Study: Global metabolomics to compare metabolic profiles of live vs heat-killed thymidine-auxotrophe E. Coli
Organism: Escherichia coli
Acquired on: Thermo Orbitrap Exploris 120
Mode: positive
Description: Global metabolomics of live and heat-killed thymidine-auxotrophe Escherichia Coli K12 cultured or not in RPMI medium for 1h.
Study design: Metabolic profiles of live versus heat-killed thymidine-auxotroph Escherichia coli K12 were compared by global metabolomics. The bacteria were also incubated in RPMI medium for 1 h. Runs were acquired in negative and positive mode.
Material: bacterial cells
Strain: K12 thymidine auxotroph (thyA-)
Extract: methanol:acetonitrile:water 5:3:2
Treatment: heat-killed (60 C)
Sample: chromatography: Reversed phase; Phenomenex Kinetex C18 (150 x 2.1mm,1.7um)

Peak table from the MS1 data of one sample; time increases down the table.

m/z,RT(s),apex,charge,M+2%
295.629,129,7.9e4,-,-
256.227,129,7.8e4,-,-
113.321,129,7.1e4,-,-
100.506,129,6.4e4,-,-
205.017,129,6.0e4,-,-
177.147,129,5.2e4,-,-
253.602,129,8.2e5,2,-
925.529,129,6.7e5,1,16
434.267,129,5.7e5,1,-
772.542,129,2.8e5,1,-
479.237,129,2.7e5,-,-
275.115,129,2.5e5,2,-
274.115,129,2.5e5,-,-
947.511,129,1.6e5,1,-
276.113,129,1.3e5,-,-
926.031,129,1.2e5,-,-
250.119,129,1.2e5,-,-
548.495,129,9.1e4,-,-
397.765,129,9.0e4,-,-
481.235,129,8.0e4,-,-
366.176,129,7.2e4,-,-
383.168,129,5.2e4,-,-
736.664,129,4.8e4,-,-
185.154,129,4.3e4,-,-
158.986,129,3.9e4,-,-
728.516,129,4.7e5,1,-
254.602,129,4.0e5,2,-
212.201,129,2.6e5,-,-
480.237,129,2.1e5,2,-
335.219,129,8.9e4,-,-
370.368,129,7.6e4,-,-
777.498,129,7.6e4,-,-
351.214,129,6.0e4,-,-
252.604,129,6.0e4,-,-
114.017,129,5.0e4,-,-
183.138,129,4.1e4,-,-
158.096,129,3.7e4,-,-
441.191,130,7.8e5,1,-
684.490,130,5.7e5,1,14
497.245,130,2.8e5,-,-
363.157,130,2.7e5,1,-
564.229,130,2.2e5,-,-
689.445,130,1.9e5,1,-
371.185,130,1.3e5,-,-
733.471,130,1.2e5,1,-
479.147,130,1.1e5,-,-
253.103,130,9.6e4,-,-
727.600,130,9.3e4,-,-
849.346,130,9.2e4,-,-
209.154,130,9.2e4,-,-
416.243,130,7.6e4,-,-
730.539,130,6.3e4,-,-
664.492,130,5.7e4,-,-
641.330,130,5.6e4,-,-
202.159,130,5.2e4,-,-
85.084,130,4.9e4,-,-
576.185,130,4.0e4,-,-
332.331,130,4.6e5,1,-
502.244,130,4.6e5,1,-
507.199,130,3.5e5,-,-
509.228,130,2.4e5,-,-
645.419,130,2.3e5,1,-
530.275,130,2.3e5,1,-
388.212,130,1.7e5,-,-
506.197,130,1.7e5,-,-
430.186,130,1.6e5,-,-
720.545,130,1.2e5,-,-
729.607,130,1.2e5,-,-
349.141,130,1.1e5,-,-
510.193,130,9.4e4,-,-
574.184,130,8.7e4,-,-
485.217,130,7.6e4,-,-
381.243,130,6.4e4,-,-
283.175,130,6.1e4,-,-
467.207,130,5.7e4,-,-
116.107,130,4.7e4,-,-
640.463,130,7.1e5,1,-
632.216,130,1.1e5,-,-
465.189,130,1.0e5,-,-
393.167,130,9.4e4,-,-
428.374,130,7.1e4,-,-
713.493,130,4.3e4,-,-
596.437,130,7.9e5,1,-
153.139,130,7.9e5,-,-
765.325,130,6.6e5,1,14
357.170,130,2.9e5,1,-
460.233,130,2.8e5,1,-
601.392,130,2.2e5,1,-
374.196,130,1.8e5,-,-
110.522,130,1.6e5,-,-
488.265,130,1.4e5,-,-
255.123,130,1.2e5,-,-
235.133,130,1.0e5,-,-
735.314,130,8.9e4,-,-
443.207,130,8.2e4,-,-
191.143,130,7.7e4,-,-
681.494,130,7.6e4,2,-
239.149,130,7.5e4,-,-
498.247,130,5.4e4,-,-
402.228,131,8.4e5,-,-
